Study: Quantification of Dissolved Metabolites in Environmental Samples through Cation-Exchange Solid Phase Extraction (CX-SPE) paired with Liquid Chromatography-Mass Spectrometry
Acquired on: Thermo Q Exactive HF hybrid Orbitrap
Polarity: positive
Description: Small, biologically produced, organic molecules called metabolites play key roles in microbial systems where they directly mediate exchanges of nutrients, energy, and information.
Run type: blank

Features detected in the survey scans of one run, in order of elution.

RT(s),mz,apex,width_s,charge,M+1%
571,302.306,2.0e4,21,-,-
571,98.097,1.7e4,11,-,-
571,140.107,1.6e4,14,-,-
571,132.066,1.5e4,7,-,-
572,656.254,6.4e4,33,1,37
572,369.102,3.5e4,24,-,-
572,466.991,2.7e4,12,-,-
572,216.067,2.4e4,34,-,-
572,335.158,2.2e4,9,-,-
572,379.592,2.2e4,11,-,-
572,421.173,2.2e4,10,-,-
572,193.002,2.2e4,36,-,-
572,275.278,1.9e4,11,-,-
572,188.129,1.8e4,13,-,-
572,525.106,1.8e4,11,-,-
572,261.121,1.6e4,12,-,-
572,159.031,1.5e4,7,-,-
572,232.155,1.4e4,8,-,-
573,189.020,2.3e4,8,-,-
573,610.263,1.8e4,10,-,-
573,714.212,1.6e4,7,-,-
574,554.734,1.8e4,13,-,-
575,464.993,3.3e4,13,-,-
575,232.062,3.2e4,11,-,-
575,237.076,2.9e4,39,-,-
575,275.104,2.5e4,11,-,-
575,407.051,2.0e4,6,-,-
575,228.007,1.5e4,8,-,-
575,266.173,1.4e4,8,-,-
576,550.710,3.4e4,13,-,-
576,362.023,2.6e4,8,-,-
576,358.163,2.5e4,12,-,-
576,318.301,2.0e4,8,-,-
576,389.601,1.8e4,9,-,-
576,186.222,1.7e4,16,-,-
576,148.112,1.7e4,10,-,-
576,352.260,1.5e4,8,-,-
577,397.398,1.8e4,12,-,-
577,209.154,1.8e4,35,-,-
577,400.888,1.8e4,12,-,-
578,105.045,7.7e4,25,-,-
578,456.156,3.1e4,23,-,-
578,242.223,2.3e4,22,-,-
578,86.097,1.9e4,11,-,-
578,521.217,3.0e4,57,-,-
578,370.963,2.7e4,135,-,-
578,131.126,1.5e4,16,-,-
579,539.228,6.7e4,116,-,-
580,180.113,1.1e5,5,-,-
580,202.109,1.1e5,5,-,-
580,146.093,1.1e5,6,-,-
580,232.120,1.1e5,5,-,-
580,139.123,1.0e5,4,-,-
580,189.114,1.0e5,4,-,-
580,125.091,1.0e5,6,-,-
580,153.102,1.0e5,4,-,-
580,96.056,9.5e4,4,-,-
580,157.097,9.5e4,5,-,-
580,134.071,9.4e4,6,-,-
580,160.108,9.2e4,4,-,-
580,176.093,9.0e4,5,-,-
580,191.093,8.9e4,4,-,-
580,155.082,8.8e4,5,-,-
580,144.077,8.7e4,6,-,-
580,123.056,8.5e4,4,-,-
580,153.077,8.5e4,5,-,-
580,162.103,8.4e4,6,-,-
580,108.056,8.2e4,6,-,-
580,252.145,7.8e4,19,-,-
580,187.098,7.8e4,4,-,-
580,246.135,7.6e4,4,-,-
580,230.140,7.3e4,5,-,-
580,168.077,7.1e4,4,-,-
580,216.125,7.0e4,4,-,-
580,420.120,6.8e4,4,-,-
580,273.147,6.5e4,9,-,-
580,239.150,6.4e4,6,-,-
580,159.113,6.2e4,4,-,-
580,137.108,5.7e4,5,-,-
580,218.140,5.5e4,7,-,-
580,243.135,5.4e4,5,-,-
580,120.056,4.9e4,8,-,-
580,161.092,4.5e4,5,-,-
580,245.114,4.2e4,8,-,-
580,137.071,4.1e4,11,-,-
580,76.076,4.1e4,16,-,-
580,298.177,4.0e4,8,-,-
580,135.067,3.9e4,8,-,-
580,121.076,3.9e4,14,-,-
580,68.050,3.9e4,5,-,-
580,217.108,3.2e4,18,-,-
580,245.150,3.1e4,5,-,-
580,178.058,3.0e4,235,-,-
580,227.218,3.0e4,12,-,-
581,174.088,3.3e4,49,-,-
581,84.045,2.6e4,44,-,-
582,130.061,2.3e4,10,-,-
582,224.092,2.1e4,55,-,-
583,229.199,1.9e4,6,-,-
584,165.066,6.7e4,13,-,-
